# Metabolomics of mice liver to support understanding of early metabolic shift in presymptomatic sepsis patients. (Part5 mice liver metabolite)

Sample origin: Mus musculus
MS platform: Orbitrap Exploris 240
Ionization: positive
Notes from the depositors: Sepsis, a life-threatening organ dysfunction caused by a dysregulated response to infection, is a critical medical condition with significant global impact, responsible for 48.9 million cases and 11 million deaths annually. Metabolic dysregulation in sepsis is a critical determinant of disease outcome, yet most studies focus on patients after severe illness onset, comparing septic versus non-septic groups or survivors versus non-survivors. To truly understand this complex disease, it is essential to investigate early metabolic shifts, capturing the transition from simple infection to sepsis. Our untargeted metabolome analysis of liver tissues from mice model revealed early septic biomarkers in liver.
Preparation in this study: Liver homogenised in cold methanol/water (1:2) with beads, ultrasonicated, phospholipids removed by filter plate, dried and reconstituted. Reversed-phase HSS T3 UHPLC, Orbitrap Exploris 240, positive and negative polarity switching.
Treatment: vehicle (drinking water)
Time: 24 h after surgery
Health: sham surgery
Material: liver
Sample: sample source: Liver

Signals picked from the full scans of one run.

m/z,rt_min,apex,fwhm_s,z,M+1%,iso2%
485.811,10.18,2.0e6,3,-,-,-
503.822,10.18,1.1e6,3,-,-,-
87.080,10.22,2.7e7,9,-,-,-
251.047,10.27,6.2e6,5,1,13,-
485.811,10.27,3.8e6,3,-,-,-
503.822,10.27,2.2e6,3,-,-,-
471.796,10.27,1.1e6,5,-,-,-
101.096,10.32,5.1e6,4,-,-,-
485.811,10.34,1.8e6,5,-,-,-
73.065,10.36,6.3e6,5,-,-,-
73.065,10.48,6.4e6,5,-,-,-
72.081,10.53,4.8e6,58,-,-,-
87.080,10.54,2.4e7,3,-,-,-
73.065,10.55,6.3e6,5,-,-,-
87.080,10.57,2.6e7,3,-,-,-
73.065,10.58,6.5e6,11,-,-,-
87.080,10.63,2.6e7,8,-,-,-
325.235,10.65,2.3e6,5,1,17,-
485.811,10.72,2.5e6,3,-,-,-
503.822,10.72,1.3e6,3,-,-,-
101.096,10.76,5.3e6,37,-,-,-
73.065,10.79,6.4e6,3,-,-,-
485.811,10.82,5.1e6,3,-,-,-
503.822,10.82,2.4e6,3,-,-,-
471.796,10.82,1.3e6,5,-,-,-
294.920,10.82,1.2e6,3,-,-,-
470.812,10.82,1.1e6,3,-,-,-
87.080,10.91,2.7e7,5,-,-,-
101.096,11.06,5.4e6,3,-,-,-
87.080,11.08,2.7e7,15,-,-,-
73.065,11.10,6.6e6,58,-,-,-
391.284,11.11,3.1e6,12,1,25,4
556.442,11.11,1.1e6,5,1,30,-
512.416,11.14,1.2e6,5,1,32,-
468.390,11.16,1.3e6,5,1,31,-
275.258,11.19,2.2e6,5,1,16,-
654.332,11.20,1.7e6,5,1,43,9
424.364,11.20,1.3e6,5,1,32,6
485.812,11.27,4.4e6,3,-,-,-
503.823,11.27,2.6e6,3,-,-,-
485.812,11.37,3.6e6,3,-,-,-
503.823,11.37,1.8e6,3,-,-,-
101.096,11.39,5.2e6,12,-,-,-
682.291,11.45,2.1e6,109,-,-,-
87.080,11.53,2.6e7,3,-,-,-
677.336,11.62,1.5e6,117,-,-,-
101.096,11.64,5.5e6,5,-,-,-
371.316,11.70,1.1e6,14,-,-,-
101.096,11.73,5.2e6,14,-,-,-
72.081,11.90,5.1e6,88,-,-,-
440.410,11.90,2.0e6,5,1,29,6
87.080,11.91,2.3e7,3,-,-,-
73.065,11.99,6.4e6,18,-,-,-
87.080,12.01,2.7e7,4,-,-,-
101.096,12.01,5.3e6,9,-,-,-
101.096,12.05,5.1e6,3,-,-,-
485.812,12.07,1.7e6,3,-,-,-
87.080,12.18,2.7e7,7,-,-,-
256.264,12.18,4.2e6,5,1,17,-
485.812,12.21,1.4e6,3,-,-,-
73.065,12.22,6.3e6,9,-,-,-
101.096,12.23,5.2e6,5,-,-,-
101.096,12.31,5.1e6,3,-,-,-
87.080,12.32,2.7e7,6,-,-,-
101.096,12.35,5.1e6,3,-,-,-
353.267,12.41,1.5e6,6,1,19,-
101.096,12.44,5.2e6,5,-,-,-
87.080,12.45,2.7e7,5,-,-,-
87.080,12.47,2.6e7,3,-,-,-
73.065,12.60,6.3e6,11,-,-,-
101.096,12.60,5.2e6,13,-,-,-
87.080,12.68,2.5e7,3,-,-,-
73.065,12.77,6.0e6,7,-,-,-
72.081,12.80,4.9e6,6,-,-,-
87.080,12.81,2.6e7,4,-,-,-
101.096,12.85,5.1e6,9,-,-,-
282.279,12.92,1.1e6,7,1,19,-
87.080,12.98,2.8e7,10,-,-,-
101.096,12.98,5.4e6,12,-,-,-
73.065,12.99,6.9e6,20,-,-,-
87.080,13.01,2.7e7,3,-,-,-
353.266,13.01,2.3e7,7,1,21,3
331.284,13.01,1.6e7,6,1,20,2
313.274,13.01,7.3e6,6,1,20,3
348.311,13.01,3.0e6,6,1,21,-
369.240,13.01,2.2e6,7,1,21,-
683.543,13.01,1.2e6,5,1,42,8
72.081,13.13,5.4e6,21,-,-,-
101.096,13.16,5.3e6,6,-,-,-
73.065,13.17,6.3e6,6,-,-,-
101.096,13.26,5.0e6,5,-,-,-
72.081,13.27,4.4e6,4,-,-,-
72.081,13.30,4.5e6,5,-,-,-
73.065,13.35,6.1e6,9,-,-,-
101.096,13.35,5.2e6,12,-,-,-
73.065,13.40,6.0e6,3,-,-,-
72.081,13.42,4.6e6,7,-,-,-
73.065,13.47,5.9e6,4,-,-,-
87.080,13.53,2.6e7,4,-,-,-
73.065,13.59,5.9e6,5,-,-,-
